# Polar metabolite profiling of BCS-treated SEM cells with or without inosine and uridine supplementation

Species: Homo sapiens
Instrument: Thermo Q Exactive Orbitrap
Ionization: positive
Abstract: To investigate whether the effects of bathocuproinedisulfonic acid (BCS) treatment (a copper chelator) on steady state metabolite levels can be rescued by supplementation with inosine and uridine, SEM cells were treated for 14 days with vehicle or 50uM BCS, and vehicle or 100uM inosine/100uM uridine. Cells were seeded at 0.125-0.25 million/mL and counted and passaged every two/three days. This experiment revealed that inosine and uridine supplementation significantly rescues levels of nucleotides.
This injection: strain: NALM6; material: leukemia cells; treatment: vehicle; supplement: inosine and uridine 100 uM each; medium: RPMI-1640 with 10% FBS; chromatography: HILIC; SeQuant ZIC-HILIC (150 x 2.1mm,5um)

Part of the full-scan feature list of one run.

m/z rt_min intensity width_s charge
564.698 1.98 5.5e5 13 -
740.522 1.98 5.1e5 11 -
125.000 1.98 4.5e5 10 -
940.600 1.98 4.3e5 10 -
919.602 2.00 9.7e5 29 -
767.538 2.00 6.1e5 17 -
78.174 2.00 5.9e5 24 -
689.557 2.00 5.8e5 10 -
352.160 2.00 5.8e5 13 -
462.298 2.00 5.4e5 15 -
412.290 2.00 5.0e5 8 -
773.623 2.02 9.3e5 22 -
601.373 2.02 8.6e5 21 -
426.306 2.02 8.3e5 19 -
509.814 2.02 8.0e5 22 -
834.577 2.02 7.7e5 24 -
646.435 2.02 7.5e5 18 -
675.541 2.02 7.2e5 19 -
605.550 2.02 6.8e5 23 -
438.971 2.02 6.4e5 8 -
115.075 2.02 6.4e5 33 -
876.582 2.02 4.5e5 15 -
556.871 2.04 7.4e5 21 -
368.263 2.04 6.9e5 28 -
614.446 2.04 6.6e5 30 -
77.157 2.04 5.9e5 23 -
736.575 2.04 5.6e5 25 -
703.505 2.04 5.4e5 17 -
888.074 2.04 5.3e5 15 -
699.471 2.04 5.3e5 15 -
639.912 2.04 5.2e5 17 -
878.605 2.05 7.6e5 24 -
379.750 2.05 7.1e5 13 -
454.284 2.05 7.1e5 14 -
445.288 2.05 7.1e5 17 -
667.944 2.05 7.0e5 18 -
717.560 2.05 7.0e5 33 -
277.200 2.05 5.8e5 26 -
460.203 2.05 5.5e5 58 -
478.964 2.05 5.3e5 28 -
622.407 2.05 4.3e5 17 -
745.556 2.07 7.4e5 32 -
74.711 2.07 6.8e5 22 -
72.265 2.07 6.6e5 23 -
335.222 2.07 6.5e5 22 -
502.041 2.07 6.3e5 26 -
348.722 2.07 6.1e5 17 -
367.268 2.07 5.4e5 30 -
612.555 2.07 5.2e5 46 -
79.603 2.07 4.9e5 15 -
496.339 2.09 9.4e5 19 -
828.516 2.09 8.9e5 19 -
601.038 2.09 8.6e5 21 -
435.316 2.09 8.2e5 28 -
753.560 2.09 6.8e5 37 -
872.540 2.09 5.8e5 11 -
81.825 2.09 4.9e5 18 -
776.555 2.09 4.7e5 8 -
254.211 2.11 7.7e5 13 -
272.222 2.11 5.8e5 18 -
607.874 2.13 9.5e5 18 -
572.355 2.13 7.8e5 25 -
76.933 2.13 6.9e5 17 -
331.002 2.13 5.4e5 25 -
315.122 2.15 7.4e5 28 -
444.275 2.15 7.0e5 16 -
513.988 2.15 5.7e5 22 -
467.301 2.15 5.6e5 11 -
393.159 2.15 4.5e5 7 -
827.502 2.17 8.3e5 23 -
163.148 2.17 5.3e5 21 -
181.159 2.17 5.2e5 26 -
211.169 2.17 5.2e5 47 -
370.279 2.19 7.2e5 30 -
412.746 2.19 6.2e5 16 -
209.154 2.19 5.5e5 51 -
333.206 2.19 5.4e5 23 -
227.164 2.19 5.4e5 20 -
309.126 2.19 5.4e5 14 -
563.847 2.19 5.0e5 6 -
615.712 2.19 4.8e5 9 -
225.196 2.21 6.8e5 20 -
348.064 2.21 6.7e5 13 -
452.277 2.21 6.0e5 22 -
192.138 2.21 5.7e5 25 -
645.428 2.21 5.5e5 8 -
184.170 2.23 7.5e5 11 -
72.041 2.23 7.2e5 21 -
326.253 2.23 4.3e5 28 -
295.211 2.25 9.8e5 31 -
166.159 2.25 7.6e5 9 -
193.159 2.25 5.6e5 40 -
118.065 2.25 5.2e5 39 -
680.478 2.25 4.5e5 55 -
484.302 2.26 7.3e5 16 -
411.222 2.28 8.1e5 8 -
352.160 2.28 3.7e5 7 -
233.174 2.28 3.5e5 15 -
237.169 2.30 8.1e5 21 -
402.233 2.30 7.9e5 8 -
219.057 2.30 7.1e5 8 -
211.096 2.30 7.1e5 28 -
170.154 2.30 6.5e5 8 -
239.128 2.30 5.7e5 30 -
454.283 2.30 5.5e5 10 -
455.248 2.30 5.0e5 14 -
294.227 2.30 4.6e5 15 -
384.222 2.32 8.0e5 21 -
255.185 2.32 6.7e5 28 -
815.697 2.32 3.3e5 26 -
358.207 2.34 7.7e5 12 -
327.201 2.34 6.5e5 9 -
367.196 2.34 5.2e5 23 -
200.164 2.34 3.8e5 50 -
254.211 2.34 3.0e5 30 -
183.102 2.36 4.9e5 28 -
654.427 2.36 4.9e5 9 -
202.144 2.38 5.7e5 16 -
792.588 2.38 3.6e5 26 -
195.076 2.40 9.8e5 13 -
445.288 2.40 3.3e5 13 -
156.138 2.42 4.5e5 23 -
167.107 2.42 3.7e5 29 -
412.745 2.42 2.9e5 10 -
135.102 2.44 4.4e5 30 -
224.164 2.44 4.3e5 21 -
186.112 2.44 3.9e5 24 -
403.305 2.44 3.8e5 53 -
244.154 2.44 3.8e5 25 -
131.085 2.44 2.6e5 59 -
194.081 2.46 7.0e5 13 -
123.080 2.46 5.3e5 40 -
202.180 2.46 3.4e5 21 -
204.123 2.46 2.9e5 36 -
151.087 2.48 8.6e5 12 -
196.097 2.48 7.2e5 14 -
228.159 2.48 6.0e5 29 -
169.086 2.48 5.2e5 29 -
358.367 2.48 4.4e5 55 -
229.154 2.48 3.5e5 45 -
150.128 2.48 3.4e5 35 -
91.054 2.48 3.3e5 46 -
310.110 2.48 3.0e5 38 -
180.102 2.49 5.4e5 28 -
429.251 2.49 3.6e5 13 -
402.233 2.49 2.9e5 13 -
814.686 2.49 2.8e5 6 -
638.571 2.49 2.7e5 25 -
314.180 2.51 7.6e5 16 -
133.086 2.51 7.2e5 28 -
357.087 2.51 6.3e5 30 -
158.154 2.51 3.9e5 52 -
199.152 2.51 2.8e5 18 -
212.149 2.53 7.4e5 12 -
177.112 2.53 5.3e5 21 -
444.379 2.53 5.1e5 48 -
215.978 2.53 3.9e5 8 -
297.154 2.53 3.0e5 8 -
117.091 2.53 2.9e5 17 -
187.097 2.53 2.6e5 12 -
214.144 2.55 2.9e5 35 -
247.088 2.55 2.5e5 16 -
455.248 2.55 2.4e5 7 -
366.075 2.57 8.0e5 17 -
253.104 2.57 4.9e5 46 -
174.112 2.57 3.9e5 20 -
84.508 2.59 6.6e5 9 -
125.096 2.59 5.2e5 15 -
289.237 2.59 4.5e5 327 -
199.096 2.59 3.5e5 27 -
625.395 2.59 3.1e5 8 -
152.071 2.59 3.0e5 13 -
478.965 2.59 2.5e5 6 -
705.951 2.59 2.3e5 13 -
256.154 2.59 2.2e5 8 -
144.065 2.61 9.3e5 21 -
124.112 2.61 8.2e5 15 -
190.097 2.61 6.1e5 10 -
270.154 2.61 5.8e5 17 -
128.107 2.61 4.4e5 37 -
216.123 2.61 3.4e5 30 -
150.058 2.61 3.3e5 13 -
559.700 2.61 2.6e5 15 -
253.128 2.63 8.8e5 17 -
172.097 2.63 3.7e5 24 -
158.117 2.63 2.3e5 21 -
172.133 2.65 5.5e5 45 -
270.103 2.65 4.6e5 44 -
135.080 2.65 4.1e5 38 -
100.112 2.65 2.4e5 61 -
285.094 2.67 5.4e5 92 -
190.107 2.67 2.8e5 40 -
166.086 2.67 2.3e5 28 -
215.139 2.67 2.3e5 8 -
147.092 2.67 2.3e5 29 -
742.981 2.67 2.1e5 7 -
130.086 2.69 9.2e5 15 -
181.026 2.69 5.8e5 10 -
152.107 2.69 4.7e5 24 -
136.112 2.69 3.3e5 43 -
190.050 2.69 3.2e5 32 -
755.994 2.69 2.2e5 21 -
280.100 2.69 2.0e5 7 -
138.091 2.71 9.4e5 12 -
341.043 2.71 3.4e5 22 -
778.008 2.71 2.6e5 10 -
227.066 2.71 2.5e5 13 -
125.071 2.71 2.1e5 20 -
89.060 2.73 7.3e5 24 -
100.076 2.73 2.5e5 10 -
84.508 2.74 6.2e5 9 -
229.118 2.74 2.8e5 16 -
722.508 2.74 2.2e5 30 -
815.634 2.74 2.0e5 13 -
136.062 2.76 9.3e5 22 -
110.024 2.76 4.0e5 16 -
296.099 2.76 2.3e5 5 -
836.612 2.76 2.2e5 13 -
159.113 2.76 1.8e5 5 -
498.979 2.78 2.6e5 10 -
276.144 2.78 1.8e5 15 -
102.091 2.80 2.4e5 41 -
589.051 2.80 2.3e5 17 -
299.161 2.80 2.2e5 13 -
355.063 2.82 7.5e5 14 -
208.154 2.82 4.8e5 15 -
104.070 2.82 3.5e5 40 -
745.556 2.82 2.5e5 39 -
469.293 2.82 2.2e5 7 -
368.263 2.82 2.0e5 5 -
206.066 2.84 6.9e5 13 -
203.175 2.84 5.7e5 18 -
695.925 2.84 2.3e5 9 -
189.059 2.84 2.0e5 9 -
725.529 2.84 2.0e5 8 -
692.556 2.84 1.9e5 21 -
479.945 2.86 8.6e5 28 -
543.005 2.86 2.5e5 7 -
875.937 2.86 2.3e5 6 -
681.482 2.86 2.1e5 17 -
123.092 2.86 1.8e5 18 -
299.087 2.86 1.6e5 7 -
126.055 2.88 3.2e5 20 -
876.927 2.88 2.3e5 12 -
156.138 2.88 2.2e5 7 -
244.154 2.90 1.9e5 10 -
123.100 2.90 1.8e5 10 -
127.050 2.92 2.6e5 6 -
815.697 2.92 1.6e5 7 -
167.093 2.94 2.9e5 8 -
139.075 2.94 2.8e5 37 -
178.159 2.94 2.2e5 12 -
689.453 2.94 1.8e5 14 -
461.358 2.96 6.5e5 46 1
482.905 2.96 6.4e5 18 -
84.508 2.96 5.7e5 33 -
232.118 2.96 3.2e5 22 -
89.071 2.96 2.9e5 8 -
200.055 2.96 2.8e5 14 -
227.066 2.96 2.1e5 18 -
209.102 2.97 8.3e5 22 -
156.102 2.97 6.8e5 20 -
294.054 2.97 5.5e5 33 -
279.058 2.97 5.1e5 13 -
234.133 2.97 3.3e5 25 -
124.039 2.97 3.0e5 13 -
422.977 2.97 2.5e5 21 -
869.979 2.97 2.1e5 15 -
792.552 2.97 2.0e5 15 -
846.903 2.99 8.3e5 13 1
325.102 2.99 3.9e5 21 -
148.097 2.99 2.0e5 10 -
632.742 2.99 1.7e5 9 -
231.084 2.99 1.7e5 8 -
603.392 3.01 2.9e5 10 -
227.102 3.01 2.3e5 16 -
896.071 3.01 2.1e5 14 -
136.021 3.01 2.0e5 55 -
446.003 3.03 5.0e5 20 -
313.102 3.03 5.0e5 14 -
446.019 3.03 3.7e5 41 -
609.398 3.03 3.3e5 10 -
487.005 3.03 3.1e5 17 -
433.283 3.03 2.2e5 13 -
742.982 3.03 2.0e5 10 -
799.519 3.03 1.8e5 28 -
332.330 3.03 1.8e5 10 -
188.092 3.05 3.6e5 17 -
777.505 3.05 2.8e5 31 -
217.070 3.05 2.5e5 11 -
695.924 3.05 1.9e5 26 -
213.087 3.07 8.6e5 46 -
139.050 3.07 4.7e5 18 -
727.462 3.07 3.0e5 7 -
488.357 3.07 2.6e5 59 -
895.569 3.07 2.6e5 23 -
962.622 3.07 2.3e5 14 -
683.435 3.07 2.2e5 30 -
444.331 3.07 2.0e5 22 -
119.089 3.07 2.0e5 28 -
121.040 3.09 4.3e5 18 -
240.086 3.09 3.3e5 23 -
705.448 3.09 3.0e5 24 -
214.071 3.09 2.7e5 22 -
348.064 3.09 2.1e5 45 -
800.020 3.09 2.0e5 13 -
574.376 3.09 1.6e5 11 -
438.378 3.11 2.4e5 43 -
422.337 3.11 2.3e5 20 -
838.006 3.11 2.1e5 24 -
111.493 3.13 2.7e5 44 -
394.352 3.13 2.3e5 38 -
778.007 3.13 2.1e5 23 -
377.144 3.13 2.0e5 9 -
509.312 3.13 1.9e5 10 -
426.013 3.13 1.7e5 8 -
314.146 3.13 1.5e5 7 -
272.221 3.13 1.4e5 10 -
137.071 3.15 5.8e5 16 -
71.939 3.15 4.1e5 43 -
843.945 3.15 3.0e5 44 -
258.073 3.15 2.4e5 22 -
219.057 3.15 1.8e5 44 -
821.532 3.15 1.8e5 13 -
804.987 3.17 4.4e5 11 -
446.227 3.17 4.1e5 34 -
184.097 3.17 3.1e5 44 -
120.068 3.17 2.2e5 21 -
147.076 3.17 2.2e5 16 -
213.098 3.17 1.9e5 32 -
139.086 3.19 5.4e5 13 -
445.936 3.19 3.7e5 44 -
370.279 3.19 2.2e5 8 -
483.634 3.19 2.2e5 25 -
368.264 3.19 1.9e5 15 -
869.512 3.19 1.7e5 22 -
115.075 3.19 1.4e5 11 -
202.107 3.20 6.4e5 52 -
302.050 3.20 3.5e5 16 -
428.950 3.20 3.5e5 33 -
261.130 3.20 2.5e5 47 -
125.071 3.20 1.9e5 9 -
202.180 3.22 4.6e5 26 -
354.120 3.22 3.7e5 41 -
673.911 3.22 2.4e5 22 -
146.117 3.22 2.3e5 13 -
283.078 3.22 1.9e5 38 -
357.235 3.22 1.5e5 6 -
314.180 3.22 1.5e5 5 -
71.939 3.24 4.3e5 8 -
380.167 3.24 4.0e5 92 -
576.410 3.24 2.7e5 58 -
72.050 3.24 1.8e5 36 -
443.773 3.26 2.4e5 24 -
379.248 3.26 1.9e5 8 -
222.122 3.26 1.9e5 30 -
650.467 3.26 1.8e5 45 -
197.128 3.26 1.7e5 10 -
449.968 3.30 8.8e5 45 -
445.724 3.30 3.3e5 22 -
150.055 3.30 2.8e5 17 -
518.819 3.30 2.1e5 29 -
586.361 3.30 2.0e5 13 -
336.108 3.30 1.7e5 6 -
191.139 3.30 1.7e5 8 -
343.295 3.30 1.6e5 21 -
537.192 3.30 1.6e5 18 -
750.540 3.30 1.5e5 8 -
118.065 3.30 1.3e5 7 -
198.087 3.32 4.8e5 31 -
377.165 3.32 2.7e5 82 -
310.110 3.32 2.2e5 21 -
773.622 3.32 1.8e5 11 -
401.261 3.32 1.4e5 9 -
755.995 3.32 1.3e5 11 -
309.126 3.34 2.7e5 43 -
290.086 3.34 2.0e5 26 -
332.330 3.34 1.8e5 37 -
201.160 3.34 1.7e5 8 -
722.508 3.34 1.5e5 7 -
322.295 3.34 1.5e5 11 -
771.607 3.34 1.5e5 11 -
147.080 3.34 1.4e5 11 -
171.076 3.36 2.2e5 36 -
166.097 3.36 2.2e5 43 -
852.545 3.36 2.0e5 30 -
359.108 3.36 1.8e5 13 -
433.283 3.36 1.8e5 23 -
257.062 3.36 1.6e5 10 -
669.421 3.36 1.6e5 5 -
237.169 3.36 1.6e5 15 -
753.559 3.36 1.1e5 11 -
841.947 3.38 9.4e5 47 1
168.065 3.38 5.9e5 23 -
152.071 3.38 5.9e5 14 -
245.095 3.38 4.3e5 32 -
71.939 3.38 3.8e5 10 -
827.001 3.38 2.3e5 26 -
133.076 3.38 1.9e5 51 -
247.088 3.38 1.8e5 41 -
